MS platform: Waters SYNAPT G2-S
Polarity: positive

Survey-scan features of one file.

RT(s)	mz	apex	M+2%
257	565.355	1.0e3	-
257	353.218	1.0e3	-
257	533.384	9.2e2	-
257	210.123	8.2e2	-
258	721.512	5.1e3	-
258	382.253	3.2e3	-
258	509.283	2.4e3	-
258	459.269	1.6e3	-
258	325.211	1.5e3	-
258	554.320	1.2e3	-
258	381.078	1.0e3	-
258	462.153	9.6e2	-
258	731.530	9.2e2	-
258	980.587	8.4e2	-
258	735.511	7.0e2	-
259	283.174	2.2e3	-
259	1098.224	1.8e3	-
259	1060.283	1.2e3	-
259	593.442	1.1e3	-
259	547.329	1.1e3	-
259	374.325	1.1e3	-
259	733.531	9.5e2	-
259	659.476	9.4e2	-
259	735.135	8.4e2	-
259	389.246	8.4e2	-
259	619.865	7.4e2	-
260	1013.666	1.8e3	-
260	678.475	1.3e3	-
260	832.221	1.2e3	-
260	401.263	1.1e3	-
260	1077.304	1.1e3	-
260	489.359	1.1e3	-
260	560.328	1.1e3	-
260	751.511	9.6e2	-
260	579.342	9.6e2	-
261	415.248	1.9e3	-
261	533.342	1.1e3	-
261	493.310	9.4e2	-
261	102.092	8.2e2	-
261	441.317	7.5e2	-
262	453.207	2.8e3	-
262	695.184	1.8e3	-
262	432.282	1.1e3	-
262	400.376	1.0e3	-
262	441.325	9.4e2	-
262	731.517	7.8e2	-
262	537.230	7.8e2	-
262	444.325	7.7e2	-
264	1097.216	2.4e3	-
264	349.183	1.5e3	-
264	577.414	1.1e3	-
264	703.501	9.9e2	-
264	620.366	9.9e2	-
264	560.322	8.6e2	-
264	700.420	8.0e2	-
265	716.161	1.6e3	-
265	556.438	1.1e3	-
265	241.154	8.6e2	-
265	635.367	8.4e2	-
265	736.429	7.6e2	-
266	437.302	1.9e3	-
266	1098.252	1.6e3	-
266	760.456	1.5e3	-
266	233.078	1.0e3	-
266	545.318	9.4e2	-
266	649.311	9.0e2	-
266	312.252	8.7e2	-
266	332.813	8.2e2	-
266	500.108	8.1e2	-
266	937.568	7.6e2	-
266	516.297	7.5e2	-
266	332.546	7.5e2	-
266	316.283	7.3e2	-
267	564.355	1.9e3	-
267	332.403	1.3e3	-
267	664.450	1.1e3	-
267	177.128	1.1e3	-
267	457.301	1.1e3	-
267	351.194	1.0e3	-
267	693.335	9.8e2	-
267	695.429	9.1e2	-
267	214.849	7.7e2	-
268	740.459	1.3e3	-
268	609.379	1.2e3	-
268	619.866	9.3e2	-
268	677.463	9.1e2	-
268	372.346	8.7e2	-
268	717.363	8.7e2	-
269	734.135	4.3e3	-
269	716.435	1.8e3	-
269	759.229	1.7e3	-
269	437.206	1.4e3	-
269	465.341	9.9e2	-
269	806.244	8.6e2	-
269	731.341	7.5e2	-
269	643.288	6.5e2	-
270	429.238	3.2e3	-
270	327.200	3.2e3	-
270	381.075	1.3e3	-
270	721.507	1.3e3	-
270	179.035	1.1e3	-
270	616.450	1.0e3	-
270	202.180	1.0e3	-
270	1013.654	1.0e3	-
270	565.345	8.6e2	-
271	1098.237	2.3e3	-
271	663.459	1.2e3	-
271	556.442	1.2e3	-
271	565.358	1.1e3	-
271	980.588	9.7e2	-
271	276.267	8.2e2	-
271	410.186	8.1e2	-
272	541.259	2.0e3	-
272	721.497	1.8e3	-
272	590.423	1.1e3	-
272	296.294	1.0e3	-
272	629.387	8.4e2	-
272	577.406	7.4e2	-
273	606.363	1.8e3	-
273	432.278	1.6e3	-
273	1118.312	1.3e3	-
273	567.326	1.2e3	-
273	322.237	1.1e3	-
273	780.243	1.0e3	-
273	189.161	1.0e3	-
273	488.309	9.8e2	-
273	210.123	9.6e2	-
273	349.327	8.7e2	-
273	120.983	8.5e2	-
273	561.317	7.5e2	-
274	584.350	1.6e3	-
274	310.213	1.3e3	-
274	1059.272	1.2e3	-
274	537.354	1.2e3	-
276	499.104	2.5e3	-
276	453.203	2.0e3	-
276	585.291	1.2e3	-
276	468.388	1.0e3	-
276	575.839	9.4e2	-
276	634.449	8.6e2	-
276	248.200	7.1e2	-
277	371.226	2.8e3	-
277	585.357	1.5e3	-
277	219.174	1.3e3	-
277	673.342	9.9e2	-
277	331.208	9.1e2	-
277	537.163	8.7e2	-
277	503.305	8.0e2	-
278	604.351	1.5e3	-
278	381.079	1.2e3	-
278	722.510	1.1e3	-
278	611.349	1.1e3	-
278	597.851	1.0e3	-
278	383.255	1.0e3	-
278	463.264	9.9e2	-
278	558.415	9.4e2	-
278	540.444	5.5e2	-
279	437.231	1.1e3	-
279	992.738	9.1e2	-
279	487.506	8.5e2	-
279	560.324	8.4e2	-
280	684.209	1.4e3	-
280	678.472	1.2e3	-
280	362.303	1.2e3	-
280	600.465	1.1e3	-
280	485.363	1.1e3	-
280	330.315	9.6e2	-
280	516.300	7.9e2	-
280	744.446	7.8e2	-
280	553.827	7.5e2	-
281	652.412	1.5e3	-
281	760.224	1.3e3	-
281	576.414	1.3e3	-
281	219.187	1.2e3	-
281	672.906	1.2e3	-
281	479.275	1.1e3	-
281	692.407	1.0e3	-
281	459.481	9.2e2	-
281	1068.639	7.0e2	-
282	212.851	4.4e3	-
282	920.549	2.4e3	-
282	461.148	1.8e3	-
282	766.271	1.5e3	-
282	202.179	1.1e3	-
282	458.278	1.1e3	-
282	561.313	1.0e3	-
282	738.441	9.1e2	-
282	521.332	9.0e2	-
282	157.170	8.7e2	-
282	166.107	8.6e2	-
282	413.264	8.3e2	-
282	486.358	6.7e2	-
282	501.289	6.1e2	-
282	503.278	6.0e2	-
283	239.148	1.5e3	-
283	565.356	1.0e3	-
283	493.203	9.9e2	-
283	713.330	9.0e2	-
283	374.324	8.9e2	-
283	120.102	8.6e2	-
